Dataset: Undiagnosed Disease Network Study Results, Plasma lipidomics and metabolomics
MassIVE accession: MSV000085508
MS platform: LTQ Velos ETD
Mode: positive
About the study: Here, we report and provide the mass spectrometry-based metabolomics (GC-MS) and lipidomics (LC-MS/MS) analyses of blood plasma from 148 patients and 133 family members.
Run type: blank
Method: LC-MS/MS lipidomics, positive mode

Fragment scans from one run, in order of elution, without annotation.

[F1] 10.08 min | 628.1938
[355.0694, 1000] / [223.0629, 336] / [281.0498, 151] / [285.0089, 150] / [341.0157, 142] / [359.0296, 134] /
[299.0616, 130] / [266.9987, 126] / [587.7995, 57] / [509.5889, 57] / [222.1358, 56] / [409.4001, 54] /
[151.1573, 52] / [310.8353, 50]

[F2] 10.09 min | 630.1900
[373.1874, 1000] / [595.1306, 743] / [447.2007, 551] / [371.1310, 481] / [223.0503, 448] / [372.1386, 343] /
[357.1096, 260] / [225.0557, 242] / [355.1657, 211] / [446.3561, 191] / [612.9734, 127] / [224.0959, 115] /
[445.1196, 113] / [207.1044, 82]

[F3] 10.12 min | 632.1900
[373.0288, 1000] / [596.9688, 951] / [374.9971, 714] / [374.0951, 419] / [225.0086, 415] / [449.0848, 373] /
[222.9720, 332] / [372.0991, 296] / [447.0192, 259] / [357.0885, 248] / [224.0446, 179] / [359.0703, 160] /
[448.0458, 150] / [615.0826, 125]

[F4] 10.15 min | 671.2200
[448.9185, 1000] / [375.2426, 178] / [654.3268, 127] / [371.3629, 120] / [540.7139, 81] / [655.0392, 81] /
[311.1715, 76] / [601.3145, 62] / [422.1993, 51] / [227.0636, 38]

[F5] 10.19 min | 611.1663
[356.1234, 1000] / [355.1202, 371] / [460.8962, 192] / [527.0970, 103] / [592.9373, 94] / [298.8592, 92] /
[535.2585, 90] / [475.8426, 81] / [221.0415, 80] / [403.3207, 80] / [387.8446, 72] / [568.9505, 71] /
[491.0943, 61] / [281.1283, 51]

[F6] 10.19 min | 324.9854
[307.0815, 1000] / [267.7536, 364] / [235.2071, 167] / [111.1508, 153] / [208.0377, 137] / [83.1175, 129] /
[179.1559, 93] / [170.1879, 89] / [141.1705, 74]

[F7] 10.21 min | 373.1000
[357.0673, 1000] / [287.0064, 781] / [268.9958, 398] / [285.0100, 173] / [286.0109, 122] / [266.9988, 120] /
[283.0473, 76] / [267.9985, 69] / [149.0450, 51] / [301.0596, 38] / [341.0325, 31]

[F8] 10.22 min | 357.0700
[357.0672, 1000] / [287.0065, 523] / [268.9957, 293] / [285.0092, 153] / [286.0098, 142] / [266.9990, 85] /
[267.9991, 83] / [341.0371, 26] / [270.9753, 16]

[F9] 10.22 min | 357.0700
[268.9240, 1000] / [286.9714, 273] / [266.9207, 200] / [268.0097, 133] / [270.9262, 114] / [341.0702, 90] /
[285.0527, 68]

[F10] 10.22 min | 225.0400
[209.0287, 1000] / [211.0077, 159] / [207.0307, 66]

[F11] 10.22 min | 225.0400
[208.9637, 1000] / [211.0335, 200] / [207.0487, 68]

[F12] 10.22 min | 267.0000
[266.9989, 1000] / [250.9678, 11] / [251.9739, 5]

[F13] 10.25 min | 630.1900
[373.0186, 1000] / [594.9055, 776] / [371.1083, 519] / [447.0973, 509] / [223.0066, 345] / [357.0097, 338] /
[372.0593, 304] / [224.9929, 274] / [355.0959, 163] / [224.0511, 159] / [356.0134, 142] / [612.0388, 137] /
[446.2125, 117] / [445.1447, 115]

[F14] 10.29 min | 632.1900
[373.1477, 1000] / [375.1437, 657] / [597.1101, 466] / [374.2245, 421] / [225.1684, 326] / [449.1348, 311] /
[447.2492, 281] / [596.4233, 269] / [372.1294, 260] / [357.1865, 254] / [226.1414, 213] / [614.7829, 206] /
[371.2311, 201] / [358.2982, 182]

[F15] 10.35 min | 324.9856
[307.1205, 1000] / [209.1526, 460] / [142.8710, 317] / [125.1015, 304] / [289.2104, 231] / [283.2446, 216] /
[252.9365, 198] / [225.2159, 180] / [265.1551, 152] / [126.9385, 134] / [278.3131, 132] / [212.2652, 130] /
[267.1349, 113] / [137.1702, 111]

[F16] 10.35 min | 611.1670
[356.1013, 1000] / [355.0687, 536] / [306.8593, 297] / [523.3625, 171] / [594.2671, 169] / [527.2335, 162] /
[592.3834, 158] / [372.2082, 137] / [575.5358, 130] / [593.2072, 125] / [526.1194, 122] / [595.3207, 106] /
[567.0054, 102] / [566.3782, 100]

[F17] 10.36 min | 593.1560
[584.8016, 1000] / [354.9791, 498] / [585.4481, 129] / [577.1527, 100] / [575.3599, 95] / [507.8236, 87] /
[458.6504, 84] / [459.2618, 66] / [371.0116, 64] / [533.3835, 53] / [576.3255, 45] / [473.1913, 45] /
[540.8297, 44] / [355.6952, 43]

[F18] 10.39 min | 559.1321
[337.0772, 1000] / [400.9842, 998] / [285.0095, 290] / [418.9948, 266] / [149.0448, 185] / [263.0584, 163] /
[266.9988, 162] / [559.1331, 160] / [415.0358, 125] / [411.0953, 114] / [281.0511, 61] / [344.9767, 60] /
[225.0425, 59] / [326.9653, 54]

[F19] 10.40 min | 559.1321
[337.0887, 1000] / [489.0138, 616] / [400.9874, 491] / [505.0341, 69] / [411.0912, 66] / [263.0689, 46] /
[418.9368, 33] / [541.3622, 33]

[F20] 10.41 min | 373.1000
[357.0678, 1000] / [287.0073, 949] / [268.9955, 453] / [285.0115, 245] / [286.0099, 189] / [266.9952, 161] /
[283.0453, 98] / [199.8423, 88] / [313.1450, 87] / [290.9100, 83] / [301.1552, 79] / [189.9693, 78] /
[222.2159, 74] / [184.8982, 71]

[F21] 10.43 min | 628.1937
[370.9703, 1000] / [222.9903, 364] / [593.0009, 355] / [445.0830, 267] / [355.0244, 260] / [610.7713, 90] /
[207.0396, 84] / [388.7868, 49] / [224.9095, 38]

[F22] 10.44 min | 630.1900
[373.0760, 1000] / [371.0596, 913] / [447.1795, 571] / [595.1689, 470] / [223.0290, 437] / [225.0398, 325] /
[372.1944, 248] / [612.6072, 235] / [357.1315, 219] / [224.1219, 188] / [446.2612, 169] / [613.2600, 139] /
[355.0605, 134] / [594.2484, 102]

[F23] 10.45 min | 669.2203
[584.0909, 1000] / [651.4629, 833] / [609.3406, 759] / [650.6929, 604] / [611.2505, 453] / [638.8655, 440] /
[534.0040, 397] / [568.8930, 354] / [298.9673, 316] / [660.5334, 309] / [539.1597, 303] / [495.2658, 302] /
[519.2374, 291] / [581.5899, 271]

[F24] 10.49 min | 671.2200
[653.3662, 1000] / [586.1176, 305] / [652.3463, 285] / [587.0349, 224] / [627.1742, 209] / [608.2979, 205] /
[613.1097, 200] / [624.3491, 199] / [610.9355, 195] / [556.7622, 178] / [496.1752, 177] / [385.2036, 175] /
[541.4421, 165] / [582.7363, 162]

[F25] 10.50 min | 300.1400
[283.2206, 1000] / [282.2245, 601] / [254.1376, 302] / [256.2355, 197] / [153.8618, 187] / [242.2015, 158] /
[240.0379, 157] / [214.8879, 144] / [257.0941, 143] / [259.2278, 112] / [272.3258, 110] / [200.0124, 108] /
[99.0275, 108] / [279.9681, 89]

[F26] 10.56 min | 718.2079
[700.5443, 1000] / [371.1559, 796] / [699.6898, 628] / [632.9871, 578] / [701.4830, 535] / [634.0245, 471] /
[655.2833, 441] / [657.8340, 352] / [658.7749, 302] / [688.5549, 289] / [355.0491, 268] / [481.3319, 236] /
[660.3572, 230] / [583.3800, 225]

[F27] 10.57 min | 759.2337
[184.0731, 1000] / [281.0515, 108] / [149.0444, 73] / [221.0845, 62] / [357.1480, 59] / [341.0184, 48] /
[371.1526, 47] / [518.7553, 45] / [654.5794, 44] / [484.7252, 43] / [127.8425, 40] / [253.1163, 39] /
[394.6568, 38] / [382.8917, 36]

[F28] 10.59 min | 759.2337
[183.9831, 1000] / [741.4816, 857] / [699.4323, 779] / [504.0950, 657] / [281.0166, 601] / [430.0016, 511] /
[701.3205, 500] / [673.5837, 441] / [503.0373, 423] / [674.2608, 365] / [341.9706, 356] / [622.4848, 355] /
[740.4081, 278] / [720.9460, 246]

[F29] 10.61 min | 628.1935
[371.0277, 1000] / [223.0398, 353] / [445.0093, 340] / [593.0048, 313] / [355.0711, 275] / [610.3667, 94] /
[543.0978, 60] / [207.0279, 58] / [389.1223, 48] / [415.1745, 47] / [611.3696, 44] / [429.0787, 42] /
[296.9775, 40] / [609.3770, 35]

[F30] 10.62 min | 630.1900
[373.1666, 1000] / [447.1416, 616] / [371.0981, 602] / [594.9728, 468] / [223.0635, 332] / [372.1831, 303] /
[224.8315, 243] / [545.2223, 234] / [357.2154, 193] / [445.2607, 180] / [446.2015, 170] / [612.3610, 142] /
[613.2692, 119] / [355.1877, 108]
